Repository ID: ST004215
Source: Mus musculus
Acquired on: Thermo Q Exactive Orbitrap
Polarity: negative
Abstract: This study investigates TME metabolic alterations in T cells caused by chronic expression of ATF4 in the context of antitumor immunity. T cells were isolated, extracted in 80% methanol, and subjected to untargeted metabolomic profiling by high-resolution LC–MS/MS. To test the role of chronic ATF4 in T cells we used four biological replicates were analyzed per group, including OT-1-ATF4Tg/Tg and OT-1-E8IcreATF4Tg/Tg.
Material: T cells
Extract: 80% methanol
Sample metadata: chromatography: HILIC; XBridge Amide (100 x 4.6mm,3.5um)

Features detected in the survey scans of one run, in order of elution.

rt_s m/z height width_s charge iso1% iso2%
1050 92.0346 5.1e5 14 - - -
1050 115.0400 4.6e5 23 - - -
1052 60.0170 1.5e6 12 - - -
1052 87.0090 7.2e5 26 - - -
1052 88.0407 6.8e5 21 - - -
1057 89.0246 3.4e7 16 - - -
1062 122.0247 1.2e6 64 - - -
1062 96.9696 9.1e5 21 - - -
1062 74.0248 6.1e5 24 - - -
1064 89.0246 3.4e7 12 - - -
1071 60.0170 1.5e6 30 - - -
1075 89.0246 3.1e7 9 - - -
1076 131.0713 2.8e6 10 - - -
1076 75.0089 8.9e5 42 - - -
1076 87.0090 7.0e5 12 - - -
1076 88.0407 6.4e5 10 - - -
1078 89.0246 3.6e7 21 - - -
1078 117.0193 5.9e5 24 - - -
1078 92.0346 5.4e5 44 - - -
1082 128.0353 3.3e6 10 - - -
1085 122.0247 1.2e6 31 - - -
1085 121.0297 1.0e6 16 - - -
1087 60.0171 1.3e6 9 1 2 -
1090 75.0089 7.8e5 9 - - -
1090 88.0407 5.9e5 14 - - -
1090 74.0248 5.0e5 23 - - -
1094 89.0247 3.4e7 7 - - -
1094 117.0193 5.8e5 9 - - -
1095 131.0907 1.2e6 7 - - -
1106 60.0170 1.4e6 14 1 1 -
1106 115.0400 5.0e5 21 - - -
1108 89.0246 3.8e7 10 1 0 -
1108 122.0247 1.2e6 10 - - -
1108 103.0400 4.8e5 49 - - -
1111 75.0089 8.1e5 40 - - -
1113 87.0090 7.5e5 52 - - -
1113 92.0346 5.9e5 26 - - -
1113 116.0353 5.7e5 63 - - -
1113 117.0193 5.5e5 21 - - -
1115 89.0247 3.6e7 7 1 3 -
